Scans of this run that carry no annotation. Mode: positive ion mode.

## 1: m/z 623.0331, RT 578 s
248.979 = 4
289.944 = 6
290.924 = 5
291.933 = 4
331.958 = 8
333.951 = 4
351.956 = 9
352.948 = 4
353.949 = 4
354.940 = 3
393.971 = 24
395.964 = 5
413.975 = 14
415.973 = 14
455.986 = 16
457.983 = 4
475.992 = 16
477.989 = 33
478.980 = 5
540.006 = 100
541.008 = 13
558.019 = 36
619.436 = 8
620.446 = 10
621.442 = 4
623.034 = 88

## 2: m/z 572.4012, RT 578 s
117.089 = 39
120.079 = 21
133.084 = 100
173.090 = 18
175.136 = 19
177.113 = 62
187.110 = 18
213.123 = 18
214.071 = 23
218.101 = 18
220.104 = 27
229.065 = 19
229.149 = 26
233.167 = 32
235.001 = 22
244.124 = 20
255.158 = 19
261.127 = 18
265.090 = 20
269.078 = 16
271.258 = 36
285.134 = 21
291.220 = 32
302.173 = 21
308.160 = 20
311.247 = 22
315.294 = 26
367.197 = 20
371.240 = 19
414.150 = 17
429.277 = 18
447.189 = 17
447.290 = 31
488.332 = 18
569.225 = 18
570.460 = 19

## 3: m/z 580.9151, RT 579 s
117.092 = 74
148.056 = 29
175.132 = 100
187.104 = 39
225.126 = 31
228.069 = 24
230.116 = 39
233.172 = 61
234.013 = 33
234.176 = 28
240.087 = 26
256.163 = 62
266.111 = 27
270.164 = 26
281.146 = 25
311.254 = 48
313.197 = 30
331.216 = 25
334.105 = 28
360.149 = 25
389.251 = 31
422.190 = 42
487.216 = 35
488.262 = 25
577.410 = 30
578.256 = 42
579.255 = 26
579.299 = 35

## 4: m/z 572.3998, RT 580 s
117.092 = 71
130.068 = 43
133.084 = 37
134.092 = 41
157.105 = 36
166.089 = 35
167.128 = 33
170.061 = 78
175.129 = 63
176.136 = 58
177.113 = 100
202.015 = 36
203.138 = 38
229.148 = 47
233.172 = 59
245.105 = 37
250.031 = 38
273.155 = 42
281.137 = 37
291.210 = 34
311.261 = 38
312.094 = 37
315.206 = 36
371.231 = 40
389.241 = 37
408.211 = 36
412.157 = 38
413.131 = 48
424.206 = 34
459.188 = 39
487.336 = 35
553.436 = 34
563.374 = 35
570.274 = 46
570.327 = 48
570.464 = 40

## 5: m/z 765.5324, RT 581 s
217.129 = 1
229.147 = 3
244.130 = 3
253.042 = 2
260.106 = 1
283.175 = 2
285.030 = 2
327.964 = 1
333.167 = 2
338.110 = 2
345.994 = 2
370.158 = 2
381.173 = 2
381.278 = 2
388.147 = 2
393.189 = 2
405.108 = 2
406.155 = 2
423.184 = 2
454.160 = 2
455.311 = 1
489.240 = 2
608.801 = 1
699.016 = 2
745.391 = 2
763.359 = 2
763.508 = 2
765.531 = 100

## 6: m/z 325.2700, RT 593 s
97.048 = 3
103.057 = 3
105.069 = 7
107.086 = 2
130.048 = 2
146.067 = 3
147.073 = 2
156.085 = 2
167.059 = 4
173.126 = 2
185.073 = 22
186.089 = 5
190.107 = 3
213.064 = 7
240.093 = 3
250.153 = 3
278.154 = 7
279.132 = 3
279.165 = 4
296.131 = 2
323.198 = 3
325.270 = 100

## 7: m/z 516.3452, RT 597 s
115.075 = 13
157.121 = 18
160.099 = 5
237.114 = 4
295.187 = 4
301.109 = 5
320.161 = 5
331.116 = 5
347.177 = 5
374.192 = 4
376.182 = 8
420.173 = 5
447.289 = 4
457.341 = 6
473.312 = 4
475.259 = 6
487.334 = 6
495.842 = 4
513.276 = 5
514.221 = 4
514.271 = 7
516.345 = 100

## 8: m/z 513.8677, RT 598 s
99.083 = 24
105.067 = 23
157.123 = 100
173.099 = 22
195.117 = 56
197.131 = 24
215.160 = 35
239.118 = 27
251.148 = 24
252.142 = 24
253.080 = 25
255.131 = 41
255.153 = 35
256.259 = 39
283.130 = 40
283.262 = 38
295.188 = 50
308.097 = 23
325.270 = 27
371.243 = 45
411.271 = 27
457.345 = 29
467.224 = 22
469.202 = 28
469.312 = 31
495.331 = 25
505.342 = 25
511.392 = 44
512.302 = 29

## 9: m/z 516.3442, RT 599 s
115.076 = 6
130.061 = 4
142.091 = 4
144.086 = 5
157.122 = 10
167.082 = 4
200.072 = 5
237.121 = 4
239.097 = 4
254.113 = 4
282.164 = 4
301.153 = 5
320.159 = 5
334.175 = 5
356.148 = 5
371.240 = 8
376.180 = 4
420.176 = 6
429.281 = 7
433.243 = 4
447.191 = 4
454.189 = 4
457.345 = 10
495.831 = 6
513.387 = 9
516.346 = 100

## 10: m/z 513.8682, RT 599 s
115.074 = 34
116.072 = 31
157.118 = 32
159.140 = 32
171.120 = 36
192.043 = 31
204.183 = 33
215.165 = 50
235.133 = 37
256.174 = 31
256.259 = 100
264.067 = 37
270.118 = 34
283.125 = 52
284.140 = 34
313.205 = 34
315.043 = 34
323.162 = 31
340.092 = 35
354.227 = 42
358.195 = 34
425.192 = 31
454.117 = 31
455.242 = 54
457.349 = 48
512.263 = 39

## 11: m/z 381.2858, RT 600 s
112.074 = 9
124.077 = 5
126.090 = 14
145.136 = 5
157.130 = 10
158.087 = 5
167.110 = 5
168.098 = 5
169.057 = 6
178.090 = 8
179.109 = 6
180.103 = 28
193.054 = 7
206.115 = 9
207.107 = 7
214.983 = 8
220.065 = 5
222.057 = 6
225.162 = 14
229.141 = 6
232.058 = 6
234.112 = 32
235.113 = 12
236.125 = 14
263.133 = 14
291.170 = 66
292.166 = 9
293.183 = 7
321.139 = 9
336.229 = 53
337.225 = 10
351.190 = 7
381.284 = 100

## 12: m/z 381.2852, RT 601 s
112.076 = 14
125.059 = 7
126.087 = 13
151.073 = 7
153.106 = 6
161.010 = 6
166.050 = 5
166.088 = 11
168.100 = 5
173.009 = 5
176.071 = 5
178.082 = 5
179.090 = 6
180.103 = 24
181.085 = 6
205.118 = 5
206.115 = 12
222.059 = 14
225.158 = 8
226.156 = 6
234.115 = 41
236.123 = 14
279.169 = 10
290.108 = 6
291.168 = 57
292.115 = 5
292.177 = 8
294.125 = 6
334.169 = 9
335.193 = 8
336.224 = 65
337.235 = 11
341.212 = 6
352.262 = 10
379.265 = 7
381.285 = 100

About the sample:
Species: Cutibacterium acnes
Acquired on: maXis
This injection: medium: BHI liquid medium; material: culture supernatant XAD16 extract; strain: KPA171202; setting: anaerobic culture; treatment: monoculture; method: C18 reversed phase, ESI positive, maXis Q-TOF
Data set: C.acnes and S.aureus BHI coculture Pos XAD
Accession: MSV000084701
